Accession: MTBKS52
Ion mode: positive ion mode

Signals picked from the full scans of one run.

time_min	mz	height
10.64	498.305	2.8e1
10.64	309.206	2.5e1
10.64	722.436	2.2e1
10.65	704.325	6.1e1
10.65	732.284	5.0e1
10.65	702.352	3.7e1
10.65	243.208	3.3e1
10.65	633.270	2.7e1
10.65	293.213	2.5e1
10.65	1043.518	2.2e1
10.65	498.293	2.7e1
10.65	368.643	2.1e1
10.65	734.280	2.0e1
10.68	577.283	3.7e1
10.69	110.020	2.5e1
10.69	468.301	2.3e1
10.70	595.290	6.4e1
10.70	617.258	4.6e1
10.71	143.963	2.0e1
10.75	478.285	2.3e1
10.76	158.963	8.3e1
10.77	540.311	2.9e1
10.79	492.272	4.7e1
10.82	141.961	3.9e1
10.82	139.989	3.4e1
10.82	494.329	2.2e1
10.84	186.957	3.1e1
10.86	1046.540	2.7e1
10.87	1016.527	3.5e1
10.88	520.266	4.5e1
10.88	128.952	3.5e1
10.93	100.506	2.5e1
10.94	130.967	3.0e1
10.94	577.275	2.5e1
10.94	351.144	2.2e1
10.95	111.520	2.5e1
10.95	1046.535	2.2e1
10.96	1016.536	6.1e1
10.96	494.330	2.0e1
10.97	141.963	4.3e1
10.99	141.960	4.0e1
10.99	184.987	2.8e1
10.99	494.311	2.1e1
11.00	351.150	2.0e1
11.02	317.211	2.2e1
11.02	331.133	2.2e1
11.03	1016.523	5.5e1
11.03	333.133	2.2e1
11.04	186.965	3.2e1
11.04	259.209	2.3e1
11.05	1017.530	3.5e1
11.05	355.290	1.9e1
11.06	528.236	3.0e1
11.06	561.174	2.5e1
11.08	128.953	2.9e1
11.10	139.989	3.1e1
11.12	661.376	2.4e1
11.13	506.255	3.8e1
11.13	263.241	2.2e1
11.14	158.963	6.8e1
11.14	1309.045	2.6e1
11.14	499.317	2.2e1
11.14	368.154	2.0e1
11.15	701.375	6.8e1
11.15	982.037	2.1e1
11.16	469.235	6.9e1
11.16	113.965	4.4e1
11.17	528.238	4.9e1
11.17	481.301	1.9e1
11.18	158.962	6.1e1
11.18	1009.501	5.7e1
11.18	488.248	3.8e1
11.19	559.170	3.9e1
11.20	558.166	5.1e1
11.20	184.986	2.3e1
11.20	1024.583	3.8e1
11.20	470.237	2.5e1
11.22	1035.462	1.9e1
11.24	1352.397	3.8e1
11.24	1357.735	2.0e1
11.24	410.188	1.9e1
11.25	1014.795	4.3e1
11.25	1014.296	2.0e1
11.25	1353.079	4.7e1
11.25	1019.038	2.7e1
11.25	534.214	2.4e1
11.26	452.241	8.1e1
11.26	500.272	5.7e1
11.26	601.265	4.6e1
11.26	1352.743	4.3e1
11.26	1018.796	3.8e1
11.27	158.959	4.3e1
11.28	240.102	3.8e1
11.29	997.615	4.3e1
11.29	1358.056	2.7e1
11.30	412.207	5.6e1
11.30	992.599	4.5e1
11.30	1359.715	1.9e1
11.31	1039.679	4.3e1
11.31	546.783	2.8e1
11.31	243.217	2.7e1
11.31	263.238	2.2e1
11.31	581.274	4.0e1
11.31	240.097	2.9e1
11.31	453.238	2.8e1
11.31	288.632	2.7e1
11.31	515.316	2.4e1
11.31	548.291	2.0e1
11.31	1151.533	2.0e1
11.32	287.126	1.9e1
11.33	603.251	2.3e1
11.33	544.778	2.0e1
11.34	1120.610	1.9e1
11.35	336.263	2.3e1
11.36	561.274	7.3e1
11.36	545.775	2.6e1
11.36	617.238	2.5e1
11.36	635.200	8.5e1
11.37	601.269	8.1e1
11.37	633.201	6.8e1
11.37	632.198	4.4e1
11.37	406.181	2.3e1
11.37	143.962	1.9e1
11.38	568.228	5.4e1
11.38	511.259	5.4e1
11.38	515.326	2.8e1
11.39	543.278	5.2e1
11.39	569.235	4.6e1
11.39	596.311	3.5e1
11.39	243.210	3.4e1
11.39	515.320	3.4e1
11.39	488.245	3.3e1
11.39	141.959	3.2e1
11.39	186.959	2.9e1
11.39	553.284	2.4e1
11.40	542.277	2.5e1
11.40	617.247	1.9e1
11.41	539.291	7.5e1
11.41	482.330	5.8e1
11.41	527.244	4.5e1
11.41	544.267	4.1e1
11.42	511.254	5.3e1
11.42	524.283	3.9e1
11.42	993.597	3.1e1
11.42	571.250	2.2e1
11.42	269.174	2.0e1
11.42	471.229	5.4e1
11.43	701.369	5.8e1
11.44	469.230	7.8e1
11.44	482.323	6.6e1
11.45	1026.540	1.9e1
11.46	293.210	2.1e1
11.47	184.986	1.9e1
11.47	460.285	5.6e1
11.47	559.185	1.9e1
11.48	275.200	3.4e1
11.49	955.576	2.8e1
11.49	392.183	2.4e1
11.50	452.241	6.1e1
11.50	489.266	5.1e1
11.50	984.562	4.9e1
11.51	501.283	2.3e1
11.51	288.631	2.2e1
11.51	490.261	2.1e1
11.51	983.545	1.9e1
11.52	997.630	3.1e1
11.52	287.628	3.1e1
11.53	577.211	1.9e1
11.53	527.237	6.6e1
11.53	461.281	2.0e1
11.54	497.311	7.1e1
11.54	505.250	4.1e1
11.54	982.529	3.3e1
11.54	1074.503	2.4e1
11.54	406.179	2.0e1
11.55	540.755	2.7e1
11.55	1026.602	2.6e1
11.55	528.250	2.5e1
11.55	1024.593	2.3e1
11.55	559.170	2.1e1
11.55	1013.525	2.1e1
11.55	1043.562	1.9e1
11.55	1079.511	1.9e1
11.56	1057.626	5.6e1
11.56	141.963	3.3e1
11.56	545.263	3.2e1
11.56	498.305	3.1e1
11.56	1075.505	2.9e1
11.56	259.207	2.6e1
11.56	1048.555	2.1e1
11.57	515.320	4.5e1
11.57	571.243	4.1e1
11.57	412.212	3.7e1
11.57	574.237	2.5e1
11.58	539.293	7.6e1
11.58	452.236	7.0e1
11.58	544.787	3.2e1
11.58	516.333	2.1e1
11.58	541.764	1.9e1
11.58	1077.499	2.9e1
